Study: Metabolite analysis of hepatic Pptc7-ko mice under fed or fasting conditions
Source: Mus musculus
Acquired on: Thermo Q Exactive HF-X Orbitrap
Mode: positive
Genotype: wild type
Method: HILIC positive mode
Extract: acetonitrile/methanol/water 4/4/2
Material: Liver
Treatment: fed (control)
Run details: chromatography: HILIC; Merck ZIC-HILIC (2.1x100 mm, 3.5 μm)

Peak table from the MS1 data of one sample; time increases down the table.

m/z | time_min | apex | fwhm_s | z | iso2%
177.0872 | 11.05 | 2.4e5 | 3 | - | -
360.1877 | 11.05 | 2.3e5 | 6 | - | -
504.0250 | 11.06 | 1.3e6 | 3 | 1 | -
178.1073 | 11.06 | 9.7e5 | 12 | - | -
144.9822 | 11.06 | 8.4e5 | 5 | - | -
345.1057 | 11.06 | 7.5e5 | 3 | - | -
186.0873 | 11.06 | 5.8e5 | 3 | - | -
132.0657 | 11.06 | 4.9e5 | 16 | - | -
292.1386 | 11.06 | 4.3e5 | 4 | - | -
146.9803 | 11.06 | 3.7e5 | 5 | - | -
460.2691 | 11.06 | 3.4e5 | 10 | 1 | -
750.5221 | 11.06 | 3.2e5 | 7 | 1 | -
213.1233 | 11.06 | 3.1e5 | 15 | - | -
263.1600 | 11.06 | 2.6e5 | 5 | - | -
416.1549 | 11.06 | 2.6e5 | 10 | - | -
112.0509 | 11.07 | 1.6e6 | 4 | - | -
332.1449 | 11.07 | 1.5e6 | 4 | - | -
98.0604 | 11.07 | 1.1e6 | 2 | - | -
708.5118 | 11.07 | 7.3e5 | 5 | 1 | -
291.1184 | 11.07 | 3.8e5 | 4 | - | -
631.1494 | 11.08 | 3.3e6 | 4 | 1 | 8
116.0709 | 11.08 | 2.9e6 | 6 | 1 | -
663.4537 | 11.08 | 2.2e6 | 57 | 1 | 12
347.1557 | 11.08 | 2.0e6 | 4 | 1 | -
273.0846 | 11.08 | 1.1e6 | 3 | - | -
288.2531 | 11.08 | 8.9e5 | 5 | 1 | -
653.1315 | 11.08 | 7.9e5 | 4 | 1 | -
346.0405 | 11.08 | 4.4e5 | 4 | - | -
155.0815 | 11.08 | 2.9e5 | 5 | - | -
415.2115 | 11.08 | 2.7e5 | 7 | - | -
538.0833 | 11.09 | 6.1e5 | 4 | - | -
738.5215 | 11.09 | 4.6e5 | 9 | - | -
367.0656 | 11.09 | 3.3e5 | 12 | - | -
824.5215 | 11.09 | 2.9e5 | 3 | 1 | -
334.1240 | 11.09 | 2.6e5 | 2 | - | -
318.2999 | 11.09 | 2.5e5 | 17 | - | -
178.0585 | 11.09 | 2.5e5 | 9 | - | -
319.1129 | 11.09 | 2.4e5 | 3 | - | -
141.0658 | 11.09 | 2.3e5 | 25 | - | -
346.1854 | 11.09 | 2.3e5 | 9 | - | -
288.1438 | 11.09 | 2.3e5 | 6 | - | -
244.2635 | 11.09 | 2.3e5 | 45 | - | -
382.1524 | 11.10 | 3.2e6 | 4 | 1 | -
98.0605 | 11.10 | 1.1e6 | 2 | - | -
304.5185 | 11.10 | 8.5e5 | 2 | - | -
303.8284 | 11.10 | 6.7e5 | 5 | 1 | -
118.1229 | 11.10 | 5.9e5 | 45 | - | -
412.1628 | 11.10 | 4.5e5 | 5 | - | -
142.9386 | 11.10 | 3.9e5 | 5 | - | -
183.9650 | 11.10 | 3.7e5 | 5 | - | -
184.0580 | 11.10 | 3.0e5 | 3 | - | -
376.1965 | 11.10 | 2.6e5 | 5 | - | -
236.1493 | 11.10 | 2.5e5 | 4 | - | -
361.1960 | 11.10 | 2.5e5 | 4 | - | -
177.0999 | 11.10 | 2.4e5 | 4 | - | -
185.0921 | 11.10 | 2.3e5 | 5 | - | -
113.0712 | 11.11 | 1.0e6 | 5 | - | -
752.5007 | 11.11 | 9.7e5 | 4 | 1 | 15
216.0630 | 11.11 | 5.9e5 | 4 | - | -
305.4793 | 11.11 | 5.4e5 | 6 | - | -
288.2894 | 11.11 | 3.9e5 | 19 | - | -
70.0658 | 11.11 | 3.5e5 | 6 | - | -
361.1824 | 11.11 | 3.2e5 | 4 | - | -
504.2583 | 11.11 | 2.8e5 | 5 | - | -
332.3310 | 11.11 | 2.4e5 | 36 | - | -
72.0450 | 11.12 | 9.9e5 | 4 | - | -
74.0971 | 11.12 | 9.2e5 | 20 | - | -
302.8802 | 11.12 | 4.9e5 | 6 | - | -
151.1441 | 11.12 | 4.7e5 | 4 | - | -
460.1296 | 11.12 | 2.6e5 | 5 | - | -
326.1569 | 11.12 | 2.3e5 | 4 | - | -
198.0848 | 11.13 | 1.2e6 | 3 | - | -
378.2117 | 11.13 | 2.8e5 | 8 | - | -
146.0188 | 11.13 | 2.8e5 | 13 | - | -
245.1020 | 11.13 | 2.8e5 | 4 | - | -
739.5247 | 11.13 | 2.7e5 | 7 | - | -
303.1548 | 11.13 | 2.6e5 | 6 | - | -
272.0175 | 11.13 | 2.6e5 | 16 | - | -
105.0428 | 11.14 | 6.1e5 | 6 | - | -
191.0661 | 11.14 | 5.5e5 | 6 | - | -
116.1073 | 11.14 | 5.4e5 | 28 | - | -
157.0742 | 11.14 | 4.2e5 | 4 | - | -
276.1193 | 11.14 | 3.9e5 | 6 | - | -
227.0639 | 11.14 | 3.4e5 | 4 | - | -
348.2010 | 11.14 | 2.6e5 | 5 | - | -
222.0048 | 11.14 | 2.3e5 | 9 | - | -
250.1106 | 11.15 | 6.3e5 | 4 | - | -
142.0499 | 11.15 | 2.5e5 | 6 | - | -
203.1026 | 11.16 | 1.9e6 | 5 | - | -
173.0921 | 11.16 | 1.3e6 | 6 | - | -
590.0894 | 11.16 | 7.2e5 | 4 | - | -
235.0925 | 11.16 | 2.7e5 | 4 | - | -
559.0946 | 11.16 | 2.5e5 | 4 | - | -
188.0553 | 11.16 | 2.3e5 | 4 | - | -
444.0315 | 11.17 | 1.2e6 | 4 | 1 | -
347.0247 | 11.17 | 1.1e6 | 4 | - | -
242.1150 | 11.17 | 3.7e5 | 3 | - | -
369.0069 | 11.17 | 3.5e5 | 4 | - | -
532.2906 | 11.17 | 2.9e5 | 4 | - | -
780.5321 | 11.18 | 3.1e6 | 4 | 1 | 13
244.0944 | 11.18 | 2.5e6 | 4 | 1 | -
304.1391 | 11.18 | 2.1e6 | 4 | 1 | -
82.0657 | 11.18 | 1.9e6 | 3 | - | -
128.0707 | 11.18 | 1.8e6 | 4 | - | -
233.1495 | 11.18 | 1.4e6 | 4 | 1 | -
671.0611 | 11.18 | 1.4e6 | 3 | 1 | -
134.0812 | 11.18 | 1.3e6 | 4 | - | -
119.0835 | 11.18 | 1.3e6 | 4 | - | -
198.0890 | 11.18 | 8.5e5 | 4 | - | -
80.0501 | 11.18 | 5.3e5 | 5 | - | -
342.0697 | 11.18 | 3.1e5 | 4 | - | -
189.0869 | 11.18 | 2.5e5 | 4 | - | -
117.7730 | 11.19 | 6.2e5 | 2 | - | -
118.4016 | 11.19 | 6.1e5 | 3 | - | -
69.0342 | 11.19 | 4.5e5 | 4 | - | -
97.0289 | 11.20 | 1.7e6 | 6 | - | -
927.0583 | 11.20 | 3.6e5 | 3 | - | -
332.1701 | 11.21 | 2.0e6 | 4 | 1 | -
729.0446 | 11.21 | 8.4e5 | 4 | - | -
320.1702 | 11.21 | 6.2e5 | 4 | - | -
220.0815 | 11.21 | 5.6e5 | 6 | - | -
905.0772 | 11.21 | 5.2e5 | 3 | - | -
290.1597 | 11.21 | 5.1e5 | 5 | - | -
176.1282 | 11.21 | 3.1e5 | 5 | - | -
422.0358 | 11.22 | 3.3e6 | 3 | 1 | -
581.0417 | 11.22 | 1.5e6 | 4 | - | -
378.1158 | 11.22 | 6.6e5 | 5 | - | -
809.0107 | 11.22 | 4.4e5 | 3 | - | -
625.0053 | 11.22 | 3.9e5 | 3 | - | -
76.0399 | 11.22 | 3.8e5 | 10 | - | -
522.2030 | 11.22 | 3.7e5 | 13 | - | -
618.9940 | 11.22 | 2.7e5 | 4 | - | -
189.1232 | 11.23 | 3.3e6 | 5 | 1 | -
90.0555 | 11.23 | 1.8e6 | 5 | - | -
240.0897 | 11.23 | 5.9e5 | 7 | - | -
85.0289 | 11.23 | 5.2e5 | 8 | - | -
450.0186 | 11.25 | 3.1e6 | 4 | 1 | -
103.0394 | 11.25 | 2.1e6 | 7 | - | -
162.6199 | 11.25 | 8.8e5 | 6 | - | -
161.8248 | 11.25 | 3.1e5 | 5 | - | -
292.1137 | 11.25 | 2.9e5 | 3 | - | -
162.8176 | 11.25 | 2.6e5 | 7 | - | -
184.0945 | 11.27 | 2.5e6 | 5 | - | -
855.0656 | 11.27 | 1.8e6 | 4 | 1 | -
161.6077 | 11.27 | 8.6e5 | 7 | - | -
877.0460 | 11.27 | 4.1e5 | 3 | - | -
472.0010 | 11.27 | 2.8e5 | 3 | - | -
102.0917 | 11.28 | 1.6e6 | 9 | - | -
161.0648 | 11.28 | 5.2e5 | 8 | - | -
465.9930 | 11.28 | 2.9e5 | 4 | - | -
654.0606 | 11.29 | 1.1e6 | 4 | - | -
776.0838 | 11.29 | 1.1e6 | 4 | - | -
162.1511 | 11.29 | 8.3e5 | 7 | - | -
161.9816 | 11.30 | 1.2e6 | 9 | - | -
371.0361 | 11.30 | 8.9e5 | 4 | - | -
162.6176 | 11.30 | 7.2e5 | 4 | - | -
262.1032 | 11.30 | 5.7e5 | 5 | - | -
165.1195 | 11.30 | 5.6e5 | 8 | - | -
180.0868 | 11.30 | 2.9e5 | 3 | - | -
521.0682 | 11.31 | 1.0e6 | 3 | - | -
132.0767 | 11.31 | 7.1e5 | 3 | - | -
276.1440 | 11.31 | 4.9e5 | 5 | - | -
543.0500 | 11.31 | 3.8e5 | 3 | - | -
216.9848 | 11.31 | 3.7e5 | 5 | - | -
388.9980 | 11.31 | 3.2e5 | 3 | - | -
244.1292 | 11.31 | 2.4e5 | 5 | - | -
140.0107 | 11.32 | 3.3e6 | 4 | - | -
345.0345 | 11.32 | 2.3e6 | 3 | - | -
195.0030 | 11.32 | 2.2e6 | 4 | - | -
83.0610 | 11.32 | 2.1e6 | 5 | - | -
192.0501 | 11.32 | 1.5e6 | 4 | - | -
564.1103 | 11.32 | 4.6e5 | 4 | - | -
356.0580 | 11.32 | 4.1e5 | 7 | - | -
214.0473 | 11.32 | 4.0e5 | 3 | - | -
190.0475 | 11.32 | 3.8e5 | 3 | - | -
332.1568 | 11.32 | 2.5e5 | 3 | - | -
746.0983 | 11.33 | 2.2e6 | 4 | 1 | -
250.9983 | 11.33 | 4.6e5 | 3 | - | -
204.1231 | 11.34 | 3.0e6 | 33 | 1 | -
284.0530 | 11.34 | 5.1e5 | 6 | - | -
302.0634 | 11.34 | 4.8e5 | 5 | - | -
411.1028 | 11.34 | 2.8e5 | 2 | - | -
410.0580 | 11.34 | 2.6e5 | 3 | - | -
130.0500 | 11.35 | 1.9e6 | 5 | - | -
203.1390 | 11.35 | 1.7e6 | 4 | 1 | -
643.0928 | 11.35 | 6.6e5 | 4 | 1 | -
344.1340 | 11.35 | 4.7e5 | 3 | - | -
84.0450 | 11.35 | 4.4e5 | 7 | - | -
294.0404 | 11.35 | 4.0e5 | 2 | - | -
392.1482 | 11.35 | 3.0e5 | 3 | - | -
234.0874 | 11.35 | 2.8e5 | 4 | - | -
230.0956 | 11.35 | 2.6e5 | 6 | - | -
356.1467 | 11.35 | 2.3e5 | 4 | - | -
332.1702 | 11.36 | 2.5e6 | 4 | 1 | -
152.0706 | 11.36 | 1.5e6 | 6 | - | -
270.1099 | 11.36 | 1.4e6 | 4 | 1 | -
128.0707 | 11.36 | 9.2e5 | 4 | - | -
212.0951 | 11.36 | 8.4e5 | 5 | - | -
282.1003 | 11.36 | 7.0e5 | 4 | - | -
372.1415 | 11.36 | 6.5e5 | 3 | - | -
303.1548 | 11.36 | 6.2e5 | 4 | - | -
175.1077 | 11.36 | 6.0e5 | 4 | - | -
160.0969 | 11.36 | 5.1e5 | 14 | - | -
69.0342 | 11.36 | 4.8e5 | 4 | - | -
184.0903 | 11.36 | 3.7e5 | 10 | - | -
176.1032 | 11.36 | 3.2e5 | 6 | - | -
821.1394 | 11.36 | 2.9e5 | 3 | - | -
318.1543 | 11.36 | 2.6e5 | 4 | - | -
426.0476 | 11.36 | 2.4e5 | 2 | - | -
431.1190 | 11.37 | 2.4e6 | 3 | 1 | -
320.1702 | 11.37 | 2.3e6 | 4 | 1 | -
606.0845 | 11.37 | 1.7e6 | 4 | 1 | -
304.1754 | 11.37 | 1.6e6 | 10 | 1 | -
444.0316 | 11.37 | 1.3e6 | 4 | 1 | -
309.1291 | 11.37 | 9.7e5 | 6 | - | -
405.0094 | 11.37 | 8.8e5 | 6 | - | -
766.5169 | 11.37 | 5.2e5 | 4 | 1 | -
422.0359 | 11.37 | 4.9e5 | 5 | - | -
254.0188 | 11.37 | 4.8e5 | 4 | - | -
453.1007 | 11.37 | 4.7e5 | 4 | - | -
186.0873 | 11.37 | 3.8e5 | 4 | - | -
372.1780 | 11.37 | 3.1e5 | 3 | - | -
266.1056 | 11.37 | 3.1e5 | 4 | - | -
309.0945 | 11.37 | 2.5e5 | 8 | - | -
217.0604 | 11.37 | 2.4e5 | 5 | - | -
620.0654 | 11.37 | 2.4e5 | 4 | - | -
252.1076 | 11.38 | 2.9e6 | 4 | 1 | -
172.0715 | 11.38 | 1.7e6 | 4 | - | -
111.0556 | 11.38 | 9.0e5 | 4 | - | -
234.0971 | 11.38 | 9.0e5 | 4 | 1 | 81
120.1022 | 11.38 | 4.5e5 | 20 | - | -
178.1074 | 11.38 | 3.4e5 | 18 | - | -
336.0870 | 11.38 | 2.7e5 | 3 | - | -
342.1310 | 11.38 | 2.5e5 | 2 | - | -
306.0753 | 11.39 | 2.3e6 | 4 | 1 | 5
116.0709 | 11.39 | 1.3e6 | 11 | - | -
148.0968 | 11.39 | 7.9e5 | 7 | - | -
275.1347 | 11.39 | 3.6e5 | 4 | - | -
129.0660 | 11.39 | 3.2e5 | 20 | - | -
655.1699 | 11.40 | 2.3e6 | 4 | 1 | -
288.1440 | 11.40 | 1.9e6 | 6 | 1 | -
290.4806 | 11.40 | 5.7e5 | 3 | - | -
677.1517 | 11.40 | 4.2e5 | 4 | - | -
274.1869 | 11.40 | 4.1e5 | 4 | - | -
388.1598 | 11.40 | 3.3e5 | 6 | - | -
289.8347 | 11.40 | 3.2e5 | 3 | - | -
225.2073 | 11.41 | 6.4e5 | 17 | - | -
328.0568 | 11.41 | 3.2e5 | 4 | - | -
397.1025 | 11.42 | 5.6e5 | 5 | - | -
207.0876 | 11.42 | 5.4e5 | 7 | - | -
340.0807 | 11.42 | 4.1e5 | 4 | - | -
376.1965 | 11.44 | 1.0e6 | 6 | 1 | -
274.2740 | 11.44 | 6.1e5 | 34 | - | -
368.1369 | 11.44 | 6.1e5 | 5 | 1 | -
664.1717 | 11.44 | 3.9e5 | 4 | 1 | -
210.0760 | 11.44 | 2.8e5 | 5 | - | -
83.0610 | 11.45 | 2.7e6 | 20 | - | -
205.0529 | 11.45 | 1.7e6 | 5 | 1 | -
111.0557 | 11.45 | 1.2e6 | 10 | - | -
721.5070 | 11.45 | 1.0e6 | 16 | 1 | 13
145.0495 | 11.45 | 8.8e5 | 4 | - | -
266.1234 | 11.45 | 8.6e5 | 5 | - | -
230.1135 | 11.45 | 5.7e5 | 7 | - | -
85.0289 | 11.45 | 4.5e5 | 3 | - | -
272.0175 | 11.45 | 3.1e5 | 17 | - | -
125.0712 | 11.45 | 2.4e5 | 18 | - | -
750.5218 | 11.45 | 2.4e5 | 18 | - | -
318.3001 | 11.45 | 2.4e5 | 21 | - | -
165.0509 | 11.46 | 1.9e6 | 10 | 1 | 20
132.0656 | 11.46 | 1.3e6 | 3 | - | -
529.9881 | 11.46 | 1.2e6 | 7 | - | -
570.9990 | 11.46 | 7.2e5 | 6 | 1 | -
304.1387 | 11.46 | 5.5e5 | 5 | - | -
708.5119 | 11.46 | 4.9e5 | 19 | - | -
140.0019 | 11.46 | 4.8e5 | 14 | - | -
473.2647 | 11.46 | 3.0e5 | 17 | - | -
428.1761 | 11.46 | 2.8e5 | 4 | - | -
282.1186 | 11.46 | 2.6e5 | 5 | - | -
277.1033 | 11.46 | 2.5e5 | 4 | - | -
337.1238 | 11.46 | 2.5e5 | 5 | - | -
586.9770 | 11.46 | 2.3e5 | 5 | - | -
123.0555 | 11.47 | 3.3e6 | 38 | - | -
106.0867 | 11.47 | 1.9e6 | 16 | 1 | -
90.0555 | 11.47 | 1.8e6 | 17 | - | -
114.0917 | 11.48 | 1.1e6 | 4 | 1 | -
120.0478 | 11.48 | 7.5e5 | 13 | - | -
101.0714 | 11.48 | 6.1e5 | 18 | - | -
249.0716 | 11.48 | 4.1e5 | 6 | - | -
222.0050 | 11.48 | 2.9e5 | 14 | - | -
206.0775 | 11.48 | 2.8e5 | 9 | - | -
342.1309 | 11.48 | 2.4e5 | 4 | - | -
157.0608 | 11.49 | 1.1e6 | 12 | - | -
157.0743 | 11.49 | 6.8e5 | 13 | - | -
219.0975 | 11.49 | 5.7e5 | 4 | - | -
108.0560 | 11.49 | 5.0e5 | 16 | - | -
230.2479 | 11.49 | 4.3e5 | 20 | 1 | -
134.0813 | 11.49 | 3.5e5 | 15 | - | -
227.1138 | 11.49 | 3.5e5 | 6 | - | -
112.0873 | 11.49 | 2.6e5 | 15 | - | -
392.1484 | 11.49 | 2.4e5 | 4 | - | -
324.0591 | 11.50 | 2.7e6 | 4 | 1 | -
105.0427 | 11.50 | 9.5e5 | 10 | - | -
112.0509 | 11.50 | 8.4e5 | 4 | - | -
170.0813 | 11.50 | 5.8e5 | 4 | - | -
346.0409 | 11.50 | 5.6e5 | 4 | 1 | -
188.0917 | 11.50 | 5.2e5 | 4 | - | -
366.1581 | 11.50 | 5.2e5 | 5 | 1 | -
469.0503 | 11.50 | 3.0e5 | 4 | - | -
137.0589 | 11.50 | 2.6e5 | 9 | - | -
96.0449 | 11.50 | 2.5e5 | 20 | - | -
132.0657 | 11.51 | 2.9e6 | 3 | 1 | -
460.2694 | 11.51 | 3.4e5 | 17 | - | -
95.0609 | 11.51 | 2.9e5 | 15 | - | -
160.1332 | 11.51 | 2.4e5 | 9 | - | -
314.1233 | 11.52 | 1.6e6 | 4 | 1 | -
114.0553 | 11.52 | 9.2e5 | 4 | - | -
220.0638 | 11.52 | 3.7e5 | 4 | - | -
146.0924 | 11.52 | 2.5e5 | 19 | - | -
109.0288 | 11.53 | 1.2e6 | 4 | 1 | -
283.0189 | 11.53 | 5.9e5 | 4 | - | -
146.9804 | 11.53 | 5.5e5 | 10 | - | -
305.0011 | 11.53 | 2.5e5 | 4 | - | -
100.0874 | 11.54 | 2.9e6 | 16 | - | -
74.0971 | 11.54 | 1.0e6 | 10 | - | -
144.9822 | 11.54 | 9.4e5 | 11 | - | -
243.0264 | 11.54 | 6.4e5 | 5 | - | -
105.0428 | 11.55 | 8.7e5 | 6 | - | -
276.4414 | 11.56 | 9.1e5 | 4 | - | -
252.1441 | 11.56 | 8.7e5 | 5 | 1 | -
275.8441 | 11.56 | 6.2e5 | 4 | - | -
116.1073 | 11.56 | 4.8e5 | 20 | - | -
277.2717 | 11.56 | 3.4e5 | 3 | - | -
275.0239 | 11.56 | 3.3e5 | 4 | - | -
156.2028 | 11.56 | 3.1e5 | 8 | - | -
685.4357 | 11.56 | 2.9e5 | 12 | - | -
292.1142 | 11.56 | 2.7e5 | 4 | - | -
237.0159 | 11.58 | 3.1e6 | 4 | 1 | -
273.0370 | 11.58 | 1.5e6 | 4 | 1 | -
313.0292 | 11.58 | 1.2e6 | 4 | 1 | -
104.9927 | 11.58 | 1.0e6 | 13 | - | -
140.9948 | 11.58 | 7.0e5 | 4 | - | -
255.0266 | 11.58 | 3.7e5 | 4 | - | -
335.0114 | 11.58 | 3.3e5 | 3 | - | -
354.1212 | 11.58 | 2.7e5 | 4 | - | -
220.1180 | 11.59 | 7.5e5 | 4 | 1 | -
292.1389 | 11.59 | 7.3e5 | 5 | 1 | -
130.0864 | 11.59 | 3.5e5 | 8 | - | -
204.0868 | 11.59 | 2.6e5 | 6 | - | -
388.1730 | 11.59 | 2.5e5 | 8 | - | -
120.0657 | 11.59 | 1.3e6 | 3 | - | -
229.1183 | 11.59 | 7.5e5 | 11 | - | -
780.5311 | 11.59 | 4.6e5 | 3 | 1 | -
142.0863 | 11.59 | 4.2e5 | 4 | - | -
286.1395 | 11.59 | 2.5e5 | 4 | - | -
114.0665 | 11.61 | 2.5e6 | 19 | 1 | -
320.1703 | 11.61 | 1.9e6 | 5 | 1 | -
132.0769 | 11.61 | 1.8e6 | 15 | - | -
247.0938 | 11.61 | 1.4e6 | 12 | - | -
112.0509 | 11.61 | 1.3e6 | 4 | - | -
116.0709 | 11.61 | 8.2e5 | 22 | - | -
358.1624 | 11.61 | 4.7e5 | 3 | - | -
446.0838 | 11.61 | 4.4e5 | 4 | - | -
157.0972 | 11.61 | 4.3e5 | 4 | - | -
247.1285 | 11.61 | 3.4e5 | 3 | - | -
332.1466 | 11.61 | 3.4e5 | 3 | - | -
213.1234 | 11.61 | 3.3e5 | 13 | - | -
176.1282 | 11.61 | 2.8e5 | 19 | - | -
709.5147 | 11.61 | 2.8e5 | 17 | - | -
336.1400 | 11.61 | 2.7e5 | 4 | - | -
384.0259 | 11.61 | 2.6e5 | 3 | - | -
342.1312 | 11.61 | 2.5e5 | 2 | - | -
654.1054 | 11.61 | 2.4e5 | 2 | - | -
386.0470 | 11.62 | 2.9e6 | 4 | 1 | -
152.0566 | 11.62 | 2.0e6 | 4 | - | -
727.1234 | 11.62 | 1.4e6 | 3 | 1 | -
346.0409 | 11.62 | 9.2e5 | 4 | - | -
687.1174 | 11.62 | 6.6e5 | 3 | - | -
374.1572 | 11.62 | 4.4e5 | 4 | - | -
298.1408 | 11.62 | 3.9e5 | 6 | - | -
484.9757 | 11.62 | 3.1e5 | 6 | - | -
749.1046 | 11.62 | 3.1e5 | 3 | - | -
303.0476 | 11.62 | 2.6e5 | 6 | - | -
214.1073 | 11.63 | 1.0e6 | 4 | 1 | -
190.1437 | 11.63 | 9.8e5 | 10 | 1 | -
340.1601 | 11.63 | 4.6e5 | 19 | - | -
442.0425 | 11.63 | 4.3e5 | 3 | - | -
299.1211 | 11.63 | 4.2e5 | 5 | - | -
326.1234 | 11.63 | 3.0e5 | 11 | - | -
640.1976 | 11.63 | 2.4e5 | 3 | - | -
305.3031 | 11.63 | 2.3e5 | 37 | - | -
336.1652 | 11.64 | 2.0e6 | 5 | 1 | -
621.1683 | 11.64 | 1.3e6 | 3 | - | -
289.1135 | 11.64 | 5.5e5 | 8 | - | -
288.2897 | 11.64 | 3.8e5 | 38 | - | -
218.9845 | 11.64 | 3.8e5 | 10 | - | -
643.1493 | 11.64 | 3.3e5 | 3 | - | -
338.0300 | 11.65 | 3.8e5 | 3 | - | -
234.0532 | 11.65 | 3.7e5 | 4 | - | -
221.0183 | 11.65 | 3.0e5 | 5 | - | -
258.3786 | 11.66 | 2.5e6 | 5 | - | -
